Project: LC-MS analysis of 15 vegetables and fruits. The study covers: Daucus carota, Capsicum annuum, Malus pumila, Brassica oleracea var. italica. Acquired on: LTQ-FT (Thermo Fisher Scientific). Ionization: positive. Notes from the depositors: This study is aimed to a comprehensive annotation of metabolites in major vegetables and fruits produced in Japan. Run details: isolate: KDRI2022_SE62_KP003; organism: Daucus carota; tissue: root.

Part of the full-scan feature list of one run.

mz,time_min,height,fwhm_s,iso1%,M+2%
616.345,79.56,3.5e4,33,-,-
677.198,79.56,2.2e4,23,42,-
450.269,79.56,8.5e3,23,-,-
315.252,79.56,7.5e3,26,-,-
346.257,79.56,7.5e3,35,-,-
329.286,79.56,6.7e3,54,-,-
392.281,79.56,6.5e3,23,-,-
693.173,79.63,3.6e4,30,45,-
382.245,79.63,8.6e3,46,-,-
342.336,79.68,1.5e4,14,-,-
959.683,79.68,1.1e4,35,-,-
323.240,79.68,9.3e3,64,-,-
323.127,79.73,3.5e4,30,-,-
468.280,79.79,1.3e4,87,-,-
1132.502,79.85,5.1e4,19,68,-
963.574,79.85,4.2e4,30,-,-
288.253,79.85,1.1e4,37,-,-
279.137,79.90,4.5e4,33,-,-
670.718,79.90,2.3e4,30,-,-
478.551,79.90,1.6e4,22,-,-
672.393,79.90,1.4e4,25,-,-
964.826,79.95,5.1e4,29,-,-
750.202,79.95,5.0e4,26,-,-
962.243,79.95,4.8e4,30,165,-
478.186,79.95,4.6e4,26,-,-
982.538,79.95,3.6e4,16,-,-
615.791,79.95,3.1e4,33,-,-
478.462,79.95,2.6e4,26,-,-
955.364,79.95,2.4e4,18,-,-
478.141,79.95,2.4e4,26,64,-
478.572,79.95,2.3e4,22,-,-
478.098,79.95,2.2e4,25,57,-
478.506,79.95,2.1e4,22,-,-
993.538,79.95,1.6e4,30,-,-
478.010,79.95,1.0e4,16,-,-
479.102,79.95,8.0e3,18,-,-
494.324,80.00,6.0e4,30,27,-
614.736,80.00,5.5e4,33,-,-
747.089,80.00,4.9e4,30,-,-
505.254,80.00,4.1e4,18,49,-
743.894,80.00,3.4e4,16,80,-
1122.363,80.00,2.5e4,40,-,-
479.226,80.00,2.5e4,19,-,-
615.785,80.00,2.4e4,30,-,-
676.596,80.00,2.1e4,26,-,-
975.051,80.00,2.1e4,22,-,-
344.269,80.00,1.9e4,52,-,-
478.076,80.00,1.8e4,22,-,-
504.755,80.00,1.5e4,22,-,-
478.033,80.00,1.4e4,22,-,-
477.902,80.00,1.2e4,12,-,-
477.988,80.00,1.2e4,23,-,-
478.051,80.00,1.1e4,23,-,-
477.967,80.00,1.0e4,13,-,-
735.910,80.06,3.8e4,22,101,-
500.275,80.06,3.6e4,40,-,-
836.553,80.06,2.1e4,14,-,-
516.247,80.06,1.8e4,34,-,-
478.528,80.06,1.3e4,23,-,-
479.403,80.06,1.3e4,22,-,-
478.682,80.06,9.1e3,23,-,-
287.122,80.11,2.3e4,23,-,-
912.534,80.11,1.9e4,34,-,-
611.948,80.11,1.4e4,18,-,-
518.326,80.23,1.1e4,50,-,-
343.266,80.29,6.1e4,467,-,-
346.258,80.29,6.4e3,90,-,-
204.086,80.35,1.0e4,191,-,-
614.036,80.41,6.0e3,54,-,-
935.225,80.47,1.3e4,22,-,-
383.259,80.47,9.1e3,68,-,-
1124.107,80.47,8.7e3,30,-,-
914.301,80.53,5.2e4,22,52,-
919.252,80.53,7.7e3,18,-,-
297.242,80.65,1.0e4,107,-,-
360.262,80.65,8.3e3,84,-,-
382.245,80.65,8.2e3,83,-,-
271.208,80.65,7.0e3,42,-,-
346.282,80.65,3.9e3,38,-,-
640.345,80.71,2.7e4,78,29,-
397.217,80.78,1.8e4,100,-,-
394.297,80.78,9.2e3,83,-,-
408.277,80.78,6.9e3,72,-,-
748.642,80.85,1.3e4,17,-,-
532.347,80.92,5.1e4,21,33,-
482.324,80.92,3.6e4,25,24,-
497.309,80.92,2.4e4,21,-,-
553.276,80.92,2.0e4,21,-,-
515.321,80.92,9.7e3,21,-,-
364.269,80.92,8.3e3,83,-,-
353.268,80.99,2.8e4,21,-,-
537.303,80.99,2.7e4,21,-,-
436.255,80.99,8.4e3,105,-,-
409.212,80.99,7.4e3,47,-,-
373.240,81.07,7.6e3,90,-,-
326.377,81.13,1.5e4,13,-,-
693.346,81.23,3.9e4,21,29,-
331.283,81.23,3.1e4,21,-,-
493.336,81.23,2.8e4,21,-,-
637.380,81.23,1.7e4,21,-,-
